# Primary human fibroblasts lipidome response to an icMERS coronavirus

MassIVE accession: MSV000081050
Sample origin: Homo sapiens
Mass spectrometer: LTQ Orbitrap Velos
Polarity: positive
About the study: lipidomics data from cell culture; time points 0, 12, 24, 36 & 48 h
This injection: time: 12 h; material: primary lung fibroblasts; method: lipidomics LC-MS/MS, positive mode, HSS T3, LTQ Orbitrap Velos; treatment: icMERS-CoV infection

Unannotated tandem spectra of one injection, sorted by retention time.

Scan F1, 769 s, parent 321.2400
303.307 100.0; 203.156 50.1; 119.084 34.9; 243.159 18.9; 275.278 11.2; 235.231 10.0; 139.146 9.8; 149.056 8.5; 261.219 7.5; 233.172 7.4; 285.355 6.9; 209.228 6.2; 171.116 5.0; 153.112 4.7; 219.130 4.7; 109.064 4.4; 197.225 3.9; 294.325 3.6; 135.066 3.6; 169.134 3.6; 278.346 3.5; 258.230 3.0

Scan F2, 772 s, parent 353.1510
335.257 100.0; 293.336 15.7; 209.198 13.4; 295.333 12.9; 213.183 10.7; 265.168 8.5; 317.331 8.5; 309.311 8.3; 235.262 8.3; 279.268 8.1; 305.234 7.9; 239.254 7.7; 321.282 7.6; 318.236 6.7; 268.963 6.3; 163.095 5.4; 297.111 5.1; 124.964 4.8; 111.068 4.7; 203.256 4.3; 291.358 4.2; 278.346 4.1

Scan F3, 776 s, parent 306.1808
288.278 100.0; 289.128 20.5; 183.152 19.0; 223.080 18.3; 261.218 18.3; 270.215 18.2; 167.170 17.2; 184.142 16.0; 202.841 15.3; 242.159 13.5; 271.204 12.7; 232.113 12.2; 263.280 11.8; 278.163 11.4; 222.169 11.0; 177.186 10.6; 208.086 10.1; 165.013 9.9; 254.273 9.5; 218.202 7.8; 245.272 7.4; 291.357 6.3

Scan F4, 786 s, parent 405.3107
170.067 100.0; 169.054 39.3; 387.333 19.5; 292.150 7.2; 155.024 5.9; 171.157 5.4; 330.247 3.2; 306.977 3.1; 388.354 2.6; 279.260 2.5; 271.295 2.4; 149.081 2.4; 304.173 2.3; 348.273 2.3

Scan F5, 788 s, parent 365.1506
347.378 100.0; 305.348 23.6; 243.251 22.2; 319.229 17.2; 307.301 15.3; 237.182 11.1; 323.377 8.8; 348.228 7.0; 183.190 6.5; 151.152 6.0; 337.319 5.7; 263.176 5.6; 329.319 5.3; 276.174 5.0; 116.062 4.5; 282.209 4.4; 291.276 4.2; 295.265 4.1; 348.837 4.1; 203.167 3.9; 230.251 3.8; 264.201 3.7

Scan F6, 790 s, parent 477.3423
390.266 100.0; 460.266 11.0; 459.383 10.5; 417.188 7.9; 432.398 7.3; 469.120 4.4; 441.990 2.9; 271.110 2.7; 375.157 2.4

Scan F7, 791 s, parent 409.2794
391.305 100.0; 349.321 20.3; 367.220 16.9; 392.251 12.7; 364.432 12.6; 365.431 10.7; 363.348 10.2; 351.089 10.0; 373.305 9.6; 307.382 7.9; 335.317 7.1; 214.269 7.1; 135.038 6.9; 282.253 6.0; 321.393 5.9; 377.445 5.5; 112.996 4.7; 231.046 4.6; 347.380 4.5; 293.219 4.5; 258.268 4.5; 194.204 4.4

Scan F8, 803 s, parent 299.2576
199.073 100.0; 221.096 55.3; 281.132 31.9; 203.085 30.0; 271.205 17.3; 215.106 17.1; 243.138 11.0; 135.081 10.0; 143.010 9.7; 215.144 9.4; 282.247 8.8; 101.096 8.4; 253.197 7.7; 181.065 7.6; 243.098 7.5; 105.033 7.5; 217.123 5.8; 169.932 5.5; 135.125 5.3; 125.058 5.3; 294.199 4.8; 92.963 4.8

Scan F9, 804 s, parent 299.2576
199.062 100.0; 281.337 34.8; 239.234 27.6; 282.300 18.2; 221.185 9.2; 134.952 7.9; 173.123 7.6; 243.231 7.6; 271.269 7.3; 263.305 7.1; 105.083 3.9; 253.109 3.2; 177.019 3.1; 215.215 3.0; 249.249 2.4; 245.268 2.4; 169.155 2.3; 197.253 2.3; 97.003 2.1

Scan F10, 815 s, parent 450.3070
392.271 100.0; 433.406 21.4; 432.321 17.0; 387.393 13.6; 442.119 12.0; 391.456 11.4; 390.232 8.9; 386.765 5.2; 341.225 4.1; 262.107 4.0; 383.763 3.2; 296.257 2.8; 348.033 2.8; 308.048 2.7; 394.330 2.6; 206.159 2.6; 244.174 2.6; 205.112 2.4; 155.040 2.3; 290.269 2.1; 209.172 2.1; 169.086 2.1

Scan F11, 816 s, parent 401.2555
301.183 100.0; 300.167 56.7; 299.133 22.3; 201.035 11.8; 200.124 11.0; 199.083 9.1; 383.358 3.6

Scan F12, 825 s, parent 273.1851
255.147 100.0; 217.159 62.0; 149.095 16.9; 245.270 12.8; 173.150 12.6; 231.135 9.0; 163.193 8.2; 241.214 6.5; 227.229 5.6; 256.061 5.3; 199.139 5.2; 191.187 5.1; 213.080 4.6; 167.055 4.4; 177.122 3.4; 235.202 3.2; 237.206 3.0; 228.118 2.8; 189.197 2.4; 169.195 2.3

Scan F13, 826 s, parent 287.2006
269.158 100.0; 227.178 21.7; 231.129 16.6; 149.122 9.2; 163.095 8.5; 241.146 8.2; 259.253 8.1; 270.258 7.4; 243.234 6.8; 203.143 6.6; 229.131 6.5; 177.084 6.1; 276.025 4.3; 250.978 3.5; 239.124 2.6; 213.126 2.4; 134.945 2.3; 185.132 2.3; 221.258 2.1

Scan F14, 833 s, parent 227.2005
227.203 100.0; 111.116 19.3; 171.116 18.6; 97.101 17.9; 109.101 16.3; 209.191 15.2; 95.085 10.3; 100.112 8.4; 185.131 7.9; 121.101 7.4; 135.115 6.9; 128.953 6.9; 191.181 6.5; 225.224 5.1

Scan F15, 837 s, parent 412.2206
355.150 100.0; 356.158 79.9; 412.220 68.8; 313.152 19.9; 369.214 3.9; 257.090 3.1; 328.163 2.3

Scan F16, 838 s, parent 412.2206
356.162 100.0; 355.233 34.7; 369.344 14.2; 313.204 12.2; 394.404 11.6; 395.421 9.9; 367.413 7.7; 357.224 7.3; 328.263 3.3; 205.147 2.7; 377.380 2.6; 353.196 2.0

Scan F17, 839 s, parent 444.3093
427.370 100.0; 399.400 24.5; 426.389 11.9; 359.225 7.4; 381.435 6.7; 409.262 5.4; 338.046 5.4; 363.664 4.6; 195.204 4.2; 384.302 4.1; 429.912 4.0; 398.462 3.9; 171.041 3.5; 435.443 3.0; 324.309 2.8; 210.000 2.7; 305.168 2.5; 304.319 2.5; 391.346 2.5; 386.436 2.2; 211.140 2.2; 341.348 2.1

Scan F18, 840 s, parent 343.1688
105.033 100.0; 240.232 88.7; 223.115 22.0; 105.069 18.5; 189.901 18.1; 149.059 17.1; 219.152 16.3; 217.097 15.2; 120.969 12.8; 178.859 12.2; 302.336 12.1

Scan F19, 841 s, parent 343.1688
325.316 100.0; 287.224 39.7; 239.218 32.9; 297.209 20.6; 223.148 20.3; 259.147 18.2; 273.189 15.8; 205.117 15.7; 243.146 15.0; 230.221 14.7; 149.091 14.6; 221.071 13.0; 326.708 13.0; 255.110 12.9; 247.165 12.7; 215.169 11.5; 275.188 11.0; 105.050 10.7; 266.198 10.4; 257.275 9.0; 163.105 8.8; 286.261 8.1

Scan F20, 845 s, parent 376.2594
358.290 100.0; 341.324 11.4; 316.212 10.5; 293.136 8.5; 97.991 5.8; 359.186 5.0; 278.182 4.7; 336.857 3.5; 186.072 3.5; 340.252 3.4; 367.280 3.1; 232.121 3.0; 252.223 3.0; 211.254 3.0; 122.025 2.7; 297.885 2.6; 126.097 2.6; 329.352 2.3; 192.101 2.1

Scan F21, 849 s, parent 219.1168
141.133 100.0; 159.020 16.6; 201.160 16.3; 173.104 15.0; 107.092 10.8; 145.135 9.7; 175.176 9.6; 161.073 8.9; 147.092 8.2; 89.103 7.4; 156.047 7.0; 92.101 6.7; 196.096 4.4; 81.066 3.3; 108.999 2.1

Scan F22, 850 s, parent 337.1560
319.306 100.0; 191.165 14.1; 301.276 13.1; 209.167 12.4; 263.303 10.9; 291.326 10.6; 279.257 9.0; 149.113 7.5; 309.164 4.9; 292.287 4.6; 176.951 4.5; 235.259 4.4; 225.077 4.2; 137.144 4.0; 193.172 3.9; 151.074 3.9; 109.061 3.2; 167.106 3.2; 123.167 3.0; 207.123 2.9; 281.200 2.9; 277.232 2.9

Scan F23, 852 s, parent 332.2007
314.294 100.0; 315.285 26.9; 219.230 26.1; 287.329 23.2; 247.973 22.8; 255.145 19.8; 272.308 19.3; 274.165 14.1; 108.004 12.8; 269.212 12.4; 189.141 11.0; 122.113 9.8; 276.192 9.5; 234.215 9.3; 300.161 8.1; 172.044 8.0; 149.101 7.9; 288.319 7.6; 297.157 7.1; 296.366 6.9; 212.270 6.5; 215.075 6.1

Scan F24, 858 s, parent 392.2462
392.244 100.0; 308.186 56.6; 307.184 30.8; 306.180 10.2; 374.246 3.0; 290.176 1.8; 224.043 1.7; 341.179 1.7; 390.285 1.7; 328.350 1.6; 367.763 1.6; 162.971 1.5

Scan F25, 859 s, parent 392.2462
374.284 100.0; 308.222 42.2; 307.228 33.3; 290.202 17.5; 306.201 8.4; 289.278 6.7; 309.210 4.3

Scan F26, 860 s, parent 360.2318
343.314 100.0; 342.246 86.1; 220.278 47.3; 315.260 44.6; 327.356 43.9; 304.146 42.5; 351.155 32.5; 138.946 26.8; 300.246 25.7; 324.292 24.9; 233.092 24.0; 283.211 24.0; 274.852 23.3; 157.017 22.3; 189.217 15.7; 239.128 14.5; 314.321 9.1; 255.275 9.0; 179.114 8.8; 315.956 7.9; 211.192 7.8; 164.204 7.6

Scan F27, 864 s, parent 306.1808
288.284 100.0; 223.225 33.2; 165.129 31.2; 289.222 29.8; 151.127 20.7; 222.207 20.2; 250.243 18.6; 291.144 17.0; 124.110 15.6; 151.988 14.8; 206.046 12.2; 210.248 11.5; 166.074 9.4; 183.226 8.9; 264.208 8.7; 126.083 8.0; 155.110 6.9; 175.024 6.5; 133.130 6.1; 90.078 5.8; 259.060 5.8; 271.218 5.8

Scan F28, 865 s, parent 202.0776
202.078 100.0; 142.159 13.5; 184.206 0.9

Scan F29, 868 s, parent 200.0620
200.062 100.0; 200.201 11.4; 200.237 4.8; 199.054 2.9; 199.112 1.4; 199.148 1.2; 200.101 1.1; 200.160 1.0; 200.135 0.7; 200.023 0.7; 200.116 0.6; 200.126 0.5; 199.177 0.5

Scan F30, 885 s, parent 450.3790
433.435 100.0; 289.184 24.8; 145.039 21.9; 432.505 8.1; 361.239 6.6; 217.003 6.1; 405.412 2.3

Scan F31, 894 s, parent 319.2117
301.244 100.0; 263.102 89.0; 197.093 81.6; 207.094 29.9; 261.097 22.5; 164.959 17.2; 151.009 16.6; 134.920 11.6; 244.145 9.0; 193.085 8.1; 209.156 7.9; 261.968 7.4; 278.835 7.4; 256.091 7.2; 133.073 6.9; 205.095 6.8; 149.125 6.5; 249.127 5.8; 283.305 5.6; 247.132 5.4; 275.061 5.3; 227.243 5.2

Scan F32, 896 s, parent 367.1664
349.249 100.0; 309.109 39.0; 340.012 22.8; 350.305 22.4; 335.277 14.6; 321.174 9.9; 293.266 9.9; 310.844 7.7; 307.307 7.5; 245.188 7.1; 176.145 7.1; 290.138 6.1; 261.111 5.7; 147.085 5.3; 180.152 5.2; 264.990 5.0; 305.323 4.5; 331.311 4.4; 337.298 4.4; 243.237 4.3; 201.131 4.2; 164.991 4.2

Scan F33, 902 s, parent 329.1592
268.263 100.0; 98.984 81.0; 209.096 48.5; 187.112 24.0; 245.117 14.1; 174.993 12.2; 226.886 11.8; 312.206 9.4; 311.201 6.6; 269.189 6.1; 149.059 5.6; 176.989 5.4; 250.175 4.8; 200.785 4.8; 144.961 4.8; 112.120 4.7; 169.914 4.6; 311.075 4.6; 153.086 4.3; 200.169 4.2; 96.928 3.8

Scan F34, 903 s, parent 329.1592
273.052 100.0; 252.953 42.3; 268.215 38.0; 269.131 35.1; 311.294 28.7; 213.012 24.1; 217.080 21.8; 209.110 20.2; 251.024 18.2; 245.231 8.6; 156.985 8.5; 187.086 8.4; 185.110 7.2; 287.265 5.4; 283.284 4.4; 312.240 4.3; 201.087 4.1; 207.059 4.0; 135.035 3.8; 175.068 3.8; 297.283 3.6; 196.971 3.3

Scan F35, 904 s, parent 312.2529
183.032 100.0; 294.281 14.5; 295.234 12.8; 104.992 5.7; 281.306 3.7; 207.159 3.2; 209.144 2.4; 193.194 2.2

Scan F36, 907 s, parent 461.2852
443.318 100.0; 348.400 47.2; 289.236 18.9; 417.143 18.1; 337.357 16.1; 401.275 14.7; 376.187 14.1; 370.812 13.7; 155.187 11.2; 398.723 10.6; 444.346 9.7; 452.861 9.6; 349.321 8.9; 307.144 8.2; 419.429 7.8; 360.254 7.5; 99.114 7.0; 308.178 6.8; 223.102 6.6; 149.117 6.2; 293.160 6.2; 335.114 5.7

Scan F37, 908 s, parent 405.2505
303.181 100.0; 375.251 61.9; 291.194 20.6; 321.192 10.1; 219.124 3.1; 405.249 2.9; 135.067 2.5

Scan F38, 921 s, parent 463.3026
405.378 100.0; 454.830 98.5; 446.253 75.0; 445.306 34.1; 455.515 29.4; 403.372 14.1; 371.081 14.0; 376.342 9.5; 211.184 6.0; 419.427 5.8; 418.708 5.0; 417.467 5.0; 406.176 5.0; 385.436 4.3; 446.921 4.2; 375.454 4.2; 242.113 3.7; 421.490 3.6; 251.827 3.6; 321.326 3.2; 431.225 3.1; 443.738 3.1

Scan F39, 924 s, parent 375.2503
291.219 100.0; 274.168 87.3; 259.213 51.3; 318.209 26.1; 357.389 24.0; 317.322 15.1; 331.307 8.0; 292.307 7.8; 217.099 7.7; 333.252 7.6; 319.222 6.9; 253.232 6.7; 259.948 6.1; 275.253 5.7; 302.108 5.6; 256.176 5.1; 134.977 3.7; 366.768 3.7; 329.367 3.6; 358.829 3.5; 315.282 3.3; 163.211 2.9

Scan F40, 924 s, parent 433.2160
193.101 100.0; 98.984 21.3; 105.033 19.9; 115.054 9.0; 210.951 3.5; 208.954 3.4; 292.202 2.5

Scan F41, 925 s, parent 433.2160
415.271 100.0; 309.242 46.8; 104.935 41.2; 313.145 14.8; 320.978 11.7; 323.006 11.2; 388.249 8.5; 416.306 6.9; 397.352 5.3; 193.132 5.1; 206.993 4.5; 387.333 4.0; 424.242 3.6; 425.180 3.6; 375.187 3.5; 305.219 2.6; 340.261 2.6; 293.209 2.4; 363.298 2.3; 389.307 2.1; 319.055 2.1; 209.103 2.1

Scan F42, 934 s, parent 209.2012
191.196 100.0; 167.166 22.0; 153.094 16.5; 149.083 12.5; 151.046 11.8; 190.076 9.4; 109.049 9.2; 69.066 7.8; 163.162 7.5; 166.165 5.0; 83.032 4.8; 139.070 4.7; 165.154 3.4; 192.137 3.2; 173.185 2.7

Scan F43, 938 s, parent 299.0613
253.200 100.0; 281.254 92.1; 282.964 60.1; 221.216 17.3; 220.238 14.1; 239.043 13.4; 193.139 11.1; 207.078 6.5; 264.273 6.4; 183.131 6.4; 159.190 6.2; 219.114 5.5; 257.229 4.8; 272.259 4.4; 197.181 4.3; 242.083 4.1; 225.265 3.7; 258.080 3.7; 182.194 3.5; 235.153 3.0; 267.274 3.0; 123.057 2.9

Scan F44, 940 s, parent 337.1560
319.339 100.0; 292.309 14.7; 231.107 12.1; 137.074 10.2; 193.121 9.9; 135.031 8.7; 295.348 7.8; 221.267 7.0; 293.203 6.8; 216.899 6.4; 125.164 6.1; 155.054 5.9; 206.165 5.9; 284.219 5.0; 248.010 4.8; 196.088 4.3; 223.212 3.9; 149.128 3.3; 279.322 3.2; 150.025 3.2; 203.208 3.1; 164.154 2.8

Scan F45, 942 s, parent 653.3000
653.298 100.0; 597.236 73.6; 541.173 39.1; 579.225 13.1; 165.091 12.3; 551.225 5.8; 523.159 4.9; 596.225 4.2; 607.300 3.2; 569.248 2.6; 499.200 2.4; 600.923 2.3; 454.971 2.3; 95.999 2.0; 530.283 2.0; 533.396 2.0; 231.144 2.0; 200.094 1.9; 260.282 1.9; 235.844 1.8; 247.204 1.8; 348.904 1.8

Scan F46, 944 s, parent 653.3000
597.382 100.0; 541.242 22.6; 635.453 12.5; 542.319 9.4; 579.366 7.7; 581.337 3.6; 621.360 3.1; 407.268 2.7; 523.168 2.7; 622.896 2.6; 592.320 2.6; 637.578 2.6; 636.452 2.5; 506.380 2.5; 392.997 2.4; 595.500 2.3; 538.420 2.2

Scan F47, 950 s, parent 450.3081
405.336 100.0; 432.417 22.5; 404.157 21.4; 415.331 6.3; 390.295 6.0; 442.442 5.8; 207.129 5.8; 245.156 5.7; 433.449 5.6; 422.455 5.5; 332.282 4.6; 338.265 4.3; 327.270 4.3; 377.267 4.1; 364.391 4.1; 408.264 3.7; 361.388 3.5; 345.256 3.5; 409.396 3.3; 391.212 3.1; 241.162 3.0; 303.367 2.9

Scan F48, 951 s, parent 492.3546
483.828 100.0; 405.294 71.5; 475.321 56.4; 474.582 51.6; 447.268 36.9; 429.301 36.4; 484.508 33.6; 392.987 26.1; 434.326 24.4; 460.458 21.4; 431.866 15.5; 454.195 14.7; 457.294 13.7; 436.384 12.0; 414.202 11.9; 214.972 11.2; 378.404 11.0; 362.224 10.1; 364.282 10.0; 273.259 9.6; 416.088 9.4; 456.466 9.2

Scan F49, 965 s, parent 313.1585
217.067 100.0; 295.174 98.8; 235.079 31.9; 91.058 24.7; 149.027 4.1; 217.866 2.6; 207.204 2.1

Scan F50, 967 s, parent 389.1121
371.406 100.0; 380.684 87.8; 372.398 30.1; 332.963 19.7; 247.235 19.6; 304.682 16.6; 345.214 16.5; 289.315 15.9; 343.377 14.8; 224.995 13.4; 353.028 12.8; 165.212 12.8; 226.278 12.1; 149.038 10.7; 175.101 10.5; 208.173 10.3; 344.335 9.4; 285.201 9.1; 313.246 8.4; 272.301 8.3; 361.430 8.3; 162.185 8.2

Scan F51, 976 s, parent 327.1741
207.109 100.0; 169.103 42.0; 250.932 36.2; 309.311 28.0; 205.148 11.6; 225.102 4.9; 267.290 4.8; 299.353 4.3; 183.140 4.1; 310.268 3.9; 70.071 3.8; 268.279 3.8; 249.122 3.8; 285.287 3.8; 221.130 3.6; 175.052 3.6; 133.049 3.4; 293.357 3.1; 191.163 2.7; 139.048 2.5; 295.854 2.5; 265.262 2.5

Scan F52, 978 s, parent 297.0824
279.194 100.0; 281.048 97.3; 219.063 86.0; 261.173 22.1; 193.096 16.4; 181.166 11.3; 205.072 6.8; 233.158 6.4; 251.224 5.9; 141.040 5.6; 191.095 5.4; 243.157 5.0; 136.982 4.7; 143.058 4.4; 179.137 4.4; 123.123 4.1; 218.040 4.0; 236.904 3.9; 177.168 3.8; 195.141 3.1; 255.174 2.9; 239.149 2.7

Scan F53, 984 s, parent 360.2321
342.283 100.0; 315.262 89.5; 343.213 62.4; 324.949 58.6; 301.109 52.4; 316.061 33.7; 283.139 33.5; 344.161 28.4; 299.339 28.3; 192.202 26.8; 274.149 23.6; 165.126 20.9; 235.057 19.0; 244.251 18.3; 333.055 17.7; 302.127 16.6; 138.163 16.1; 228.159 15.1; 236.262 13.3; 176.120 12.6; 318.349 11.5; 175.126 11.4

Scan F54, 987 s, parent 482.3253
465.450 100.0; 464.431 85.7; 184.149 22.0; 195.090 11.6; 474.101 2.2; 419.438 2.2; 422.285 2.1

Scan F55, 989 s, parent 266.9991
249.228 100.0; 211.162 31.6; 231.261 19.2; 207.128 15.5; 221.272 11.1; 225.248 10.2; 193.214 9.0; 109.149 7.6; 210.206 6.3; 127.073 5.8; 123.094 5.7; 151.170 5.6; 179.226 5.6; 161.190 5.1; 248.297 5.0; 165.192 4.9; 192.147 4.8; 230.167 4.6; 191.143 3.9; 183.208 3.9; 97.016 3.3; 135.073 2.9

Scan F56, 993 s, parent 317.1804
117.968 100.0; 117.009 92.6; 299.194 37.2; 118.992 32.0; 194.050 17.2; 195.162 14.1; 193.136 10.2; 271.258 6.4; 205.116 6.1; 261.197 5.6; 196.145 5.3; 197.127 4.1; 275.321 4.0; 239.187 3.6; 203.127 3.6; 233.172 3.6; 243.169 2.8; 257.178 2.5; 121.035 2.3; 241.205 2.3; 153.001 2.3; 217.182 2.2

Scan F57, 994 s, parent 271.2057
253.232 100.0; 243.228 28.7; 215.046 19.0; 197.128 13.0; 229.186 11.2; 227.226 10.0; 256.204 9.1; 225.196 8.6; 187.179 8.0; 165.058 7.9; 183.084 7.2; 199.134 6.1; 211.259 5.1; 161.139 4.4; 151.133 4.3; 175.130 4.2; 203.164 4.0; 118.977 3.9; 159.041 3.9; 169.079 3.7; 155.164 3.5; 235.158 3.3

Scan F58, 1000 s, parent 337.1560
319.271 100.0; 309.368 14.4; 149.155 13.4; 277.276 10.4; 295.280 9.4; 225.165 9.2; 215.178 7.9; 253.223 7.6; 291.316 6.6; 282.879 6.1; 273.313 5.6; 233.256 5.6; 153.158 5.5; 307.168 5.1; 149.832 5.0; 305.382 4.9; 259.186 4.7; 263.278 4.4; 267.310 3.6; 205.175 3.3; 239.178 3.0; 281.262 2.4

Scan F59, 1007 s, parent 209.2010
191.119 100.0; 151.151 22.2; 167.192 21.3; 163.067 17.4; 181.189 15.2; 149.039 11.1; 121.052 11.0; 123.137 9.5; 131.147 5.9; 192.216 5.6; 165.209 4.9; 71.010 3.9; 107.058 3.8; 173.146 3.2; 135.146 2.8; 85.114 2.2

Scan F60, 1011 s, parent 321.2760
303.300 100.0; 209.231 28.7; 263.227 20.3; 275.295 10.0; 261.171 9.4; 304.281 7.8; 163.092 7.6; 149.049 7.6; 205.200 7.5; 233.273 7.1; 279.226 6.9; 219.228 6.7; 136.965 5.3; 210.003 5.3; 237.240 4.9; 265.313 4.7; 193.156 4.2; 244.279 4.1; 224.081 4.0; 250.282 3.9; 238.261 3.6; 123.028 3.2
